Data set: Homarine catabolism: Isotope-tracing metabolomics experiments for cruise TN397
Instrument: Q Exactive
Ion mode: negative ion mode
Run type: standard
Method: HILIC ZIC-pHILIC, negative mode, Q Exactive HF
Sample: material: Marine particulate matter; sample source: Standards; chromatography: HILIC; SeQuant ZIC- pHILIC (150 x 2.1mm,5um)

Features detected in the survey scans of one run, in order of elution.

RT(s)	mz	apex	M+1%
1485	100.0223	6.3e4	-
1486	110.0238	4.4e5	-
1486	61.9883	1.3e5	-
1486	200.0576	6.8e4	-
1486	117.0547	6.4e4	-
1486	125.0539	4.5e4	-
1486	134.0436	4.0e4	-
1487	88.0029	2.4e5	-
1487	151.0141	5.9e4	-
1487	222.9298	5.6e4	-
1487	120.0275	4.6e4	-
1488	76.0029	5.0e5	-
1488	129.0297	3.1e5	-
1488	85.0396	2.6e5	-
1488	115.0033	5.1e4	-
1489	199.0622	8.2e4	-
1489	144.0195	4.9e4	-
1490	97.0114	7.4e4	-
1490	169.0513	5.0e4	-
1490	228.0700	4.1e4	-
1491	99.9880	6.6e4	-
1491	118.0136	5.1e4	-
1492	78.9177	7.0e4	-
1492	111.0382	4.1e4	-
1495	90.0087	4.9e5	-
1495	196.0361	4.0e4	-
1496	115.0139	2.1e5	-
1497	84.0080	5.1e5	-
